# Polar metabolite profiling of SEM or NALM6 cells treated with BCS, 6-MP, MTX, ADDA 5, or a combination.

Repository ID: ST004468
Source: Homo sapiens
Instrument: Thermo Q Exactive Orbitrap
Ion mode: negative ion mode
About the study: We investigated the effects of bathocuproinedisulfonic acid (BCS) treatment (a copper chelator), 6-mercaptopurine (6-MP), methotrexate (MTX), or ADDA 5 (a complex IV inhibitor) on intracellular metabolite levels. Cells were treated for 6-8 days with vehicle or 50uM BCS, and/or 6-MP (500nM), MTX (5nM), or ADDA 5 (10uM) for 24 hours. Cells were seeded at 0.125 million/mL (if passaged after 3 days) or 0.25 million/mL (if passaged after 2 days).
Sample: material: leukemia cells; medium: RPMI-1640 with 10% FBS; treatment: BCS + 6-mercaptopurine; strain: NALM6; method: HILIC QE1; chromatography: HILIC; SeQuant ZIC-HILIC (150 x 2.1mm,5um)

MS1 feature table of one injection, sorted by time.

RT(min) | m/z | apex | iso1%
3.31 | 259.971 | 4.3e6 | -
3.31 | 228.997 | 3.6e6 | -
3.31 | 246.986 | 3.4e6 | -
3.31 | 382.949 | 3.1e6 | -
3.31 | 124.987 | 2.9e6 | -
3.31 | 290.980 | 2.9e6 | -
3.31 | 339.084 | 2.6e6 | -
3.31 | 258.012 | 1.9e6 | -
3.31 | 259.966 | 1.8e6 | -
3.31 | 189.979 | 1.7e6 | -
3.31 | 92.998 | 1.7e6 | -
3.31 | 263.972 | 1.6e6 | -
3.31 | 170.991 | 1.5e6 | -
3.31 | 148.994 | 1.5e6 | -
3.31 | 229.999 | 1.3e6 | -
3.31 | 111.986 | 1.3e6 | -
3.31 | 412.956 | 1.1e6 | -
3.31 | 275.014 | 1.1e6 | -
3.31 | 178.987 | 1.1e6 | -
3.31 | 126.020 | 1.1e6 | -
3.31 | 430.929 | 1.0e6 | -
3.31 | 183.971 | 1.0e6 | -
3.31 | 99.009 | 9.5e5 | -
3.31 | 161.036 | 9.1e5 | -
3.31 | 231.955 | 7.0e5 | -
3.31 | 228.051 | 6.9e5 | -
3.33 | 257.956 | 2.3e6 | -
3.33 | 243.991 | 1.9e6 | -
3.33 | 289.983 | 5.4e5 | -
3.36 | 189.992 | 7.0e6 | -
3.36 | 212.018 | 3.0e6 | -
3.36 | 366.971 | 2.7e6 | -
3.36 | 258.004 | 2.6e6 | -
3.36 | 256.975 | 2.5e6 | -
3.36 | 154.996 | 2.1e6 | -
3.36 | 139.023 | 2.0e6 | -
3.36 | 220.974 | 1.7e6 | -
3.36 | 367.007 | 1.7e6 | -
3.36 | 351.012 | 1.5e6 | -
3.36 | 221.982 | 1.5e6 | -
3.36 | 380.987 | 9.3e5 | -
3.39 | 319.970 | 7.1e6 | -
3.39 | 289.954 | 4.1e6 | -
3.39 | 234.970 | 4.1e6 | -
3.39 | 255.063 | 4.0e6 | -
3.39 | 260.969 | 3.6e6 | -
3.39 | 290.980 | 3.2e6 | -
3.39 | 382.948 | 2.6e6 | -
3.39 | 236.969 | 2.4e6 | -
3.39 | 237.977 | 2.4e6 | -
3.39 | 339.084 | 2.3e6 | -
3.39 | 339.961 | 1.8e6 | -
3.39 | 364.992 | 1.7e6 | -
3.39 | 105.022 | 1.6e6 | -
3.39 | 302.967 | 1.4e6 | -
3.39 | 394.757 | 1.2e6 | -
3.39 | 305.979 | 1.1e6 | -
3.40 | 643.942 | 1.0e6 | -
3.44 | 258.004 | 5.4e6 | -
3.44 | 258.093 | 3.7e6 | -
3.44 | 229.016 | 2.9e6 | -
3.44 | 257.868 | 2.8e6 | -
3.44 | 200.013 | 2.3e6 | -
3.44 | 333.043 | 2.2e6 | -
3.44 | 352.981 | 2.1e6 | -
3.44 | 241.975 | 2.0e6 | -
3.44 | 395.173 | 1.8e6 | -
3.44 | 273.969 | 1.5e6 | -
3.44 | 320.973 | 1.2e6 | -
3.44 | 246.975 | 1.2e6 | -
3.44 | 366.980 | 1.2e6 | -
3.46 | 381.971 | 7.1e6 | -
3.46 | 322.981 | 2.3e6 | -
3.46 | 642.949 | 2.1e6 | -
3.46 | 395.179 | 1.3e6 | -
3.46 | 627.945 | 1.2e6 | -
3.46 | 460.906 | 5.0e5 | -
3.47 | 286.972 | 4.9e5 | -
3.49 | 151.981 | 4.9e6 | -
3.49 | 229.977 | 2.4e6 | -
3.49 | 257.944 | 1.2e6 | -
3.49 | 394.893 | 5.3e5 | -
3.49 | 278.999 | 5.2e5 | -
3.52 | 305.971 | 7.0e6 | -
3.52 | 301.012 | 6.2e6 | -
3.52 | 319.970 | 5.7e6 | -
3.52 | 228.997 | 5.5e6 | -
3.52 | 256.975 | 3.2e6 | -
3.52 | 226.010 | 2.5e6 | -
3.52 | 293.969 | 2.5e6 | -
3.52 | 382.974 | 2.1e6 | -
3.52 | 259.964 | 2.1e6 | -
3.52 | 243.991 | 2.0e6 | -
3.52 | 416.947 | 1.7e6 | -
3.52 | 260.003 | 1.5e6 | -
3.52 | 174.015 | 1.2e6 | -
3.52 | 244.008 | 9.0e5 | -
3.54 | 321.985 | 3.2e6 | -
3.54 | 520.964 | 2.1e6 | -
3.57 | 257.960 | 5.2e6 | -
3.57 | 262.989 | 3.5e6 | -
3.57 | 278.984 | 3.4e6 | -
3.57 | 394.924 | 3.3e6 | -
3.57 | 236.969 | 3.2e6 | -
3.57 | 307.001 | 2.5e6 | -
3.57 | 310.978 | 2.1e6 | -
3.57 | 339.961 | 1.7e6 | -
3.59 | 228.979 | 5.8e6 | -
3.59 | 335.017 | 3.0e6 | -
3.60 | 641.945 | 7.3e6 | -
3.60 | 151.981 | 6.6e6 | -
3.60 | 277.996 | 5.8e6 | -
3.60 | 214.987 | 5.3e6 | -
3.60 | 170.010 | 4.9e6 | -
3.60 | 136.004 | 4.9e6 | -
3.60 | 626.954 | 4.1e6 | -
3.60 | 197.977 | 4.0e6 | -
3.60 | 225.997 | 3.8e6 | -
3.60 | 154.997 | 3.2e6 | -
3.60 | 167.989 | 2.6e6 | -
3.60 | 153.989 | 2.6e6 | -
3.60 | 352.981 | 2.5e6 | -
3.60 | 394.758 | 2.3e6 | -
3.60 | 101.025 | 2.2e6 | -
3.60 | 91.727 | 2.2e6 | -
3.60 | 111.009 | 2.0e6 | -
3.60 | 198.986 | 1.9e6 | -
3.60 | 290.980 | 1.9e6 | -
3.60 | 92.998 | 1.8e6 | -
3.62 | 261.660 | 1.7e6 | -
3.62 | 411.963 | 7.5e5 | -
3.62 | 257.869 | 2.1e6 | -
3.64 | 261.668 | 2.3e6 | -
3.64 | 395.941 | 1.2e6 | -
3.68 | 124.987 | 2.5e6 | -
3.68 | 262.983 | 1.9e6 | -
3.68 | 395.053 | 5.6e5 | -
3.70 | 230.067 | 1.4e6 | -
3.70 | 395.170 | 8.8e5 | -
3.70 | 261.974 | 6.5e6 | -
3.70 | 246.985 | 4.4e6 | -
3.70 | 197.481 | 3.9e6 | -
3.70 | 258.094 | 3.8e6 | -
3.70 | 257.873 | 3.3e6 | -
3.70 | 258.008 | 3.2e6 | -
3.70 | 167.005 | 2.6e6 | -
3.70 | 812.921 | 2.4e6 | -
3.70 | 259.964 | 2.2e6 | -
3.70 | 395.015 | 2.1e6 | -
3.70 | 263.972 | 2.0e6 | -
3.70 | 230.995 | 1.9e6 | -
3.70 | 220.974 | 1.9e6 | -
3.70 | 416.947 | 1.7e6 | -
3.70 | 217.982 | 1.7e6 | -
3.70 | 256.066 | 1.7e6 | -
3.70 | 293.968 | 1.6e6 | -
3.70 | 274.001 | 1.5e6 | -
3.70 | 305.979 | 1.2e6 | -
3.73 | 164.072 | 1.4e6 | -
3.75 | 643.942 | 5.7e5 | -
3.76 | 260.970 | 5.1e6 | -
3.76 | 234.970 | 4.5e6 | -
3.76 | 232.993 | 3.7e6 | -
3.76 | 154.995 | 3.6e6 | -
3.76 | 258.008 | 3.6e6 | -
3.76 | 233.977 | 2.8e6 | -
3.76 | 243.985 | 2.7e6 | -
3.76 | 138.968 | 2.3e6 | -
3.76 | 232.986 | 2.2e6 | -
3.76 | 189.979 | 2.0e6 | -
3.76 | 258.016 | 1.1e6 | -
3.76 | 294.961 | 1.1e6 | -
3.78 | 395.008 | 2.6e6 | -
3.81 | 153.991 | 4.4e6 | -
3.81 | 247.978 | 3.7e6 | -
3.81 | 352.981 | 3.4e6 | -
3.81 | 822.911 | 3.1e6 | -
3.81 | 257.870 | 2.5e6 | -
3.81 | 221.982 | 2.2e6 | -
3.81 | 241.974 | 1.9e6 | -
3.81 | 307.009 | 1.8e6 | -
3.81 | 382.949 | 1.8e6 | -
3.81 | 129.031 | 1.4e6 | -
3.84 | 189.992 | 7.4e6 | -
3.84 | 175.010 | 7.3e6 | -
3.84 | 212.984 | 7.0e6 | -
3.84 | 228.979 | 6.9e6 | -
3.84 | 98.743 | 5.9e6 | -
3.84 | 155.976 | 5.7e6 | -
3.84 | 185.969 | 5.0e6 | -
3.84 | 134.007 | 4.7e6 | -
3.84 | 228.997 | 4.6e6 | -
3.84 | 292.965 | 4.3e6 | -
3.84 | 208.974 | 4.2e6 | -
3.84 | 177.979 | 4.0e6 | -
3.84 | 174.002 | 4.0e6 | -
3.84 | 164.989 | 4.0e6 | -
3.84 | 139.985 | 3.9e6 | -
3.84 | 188.984 | 3.9e6 | -
3.84 | 394.923 | 3.4e6 | -
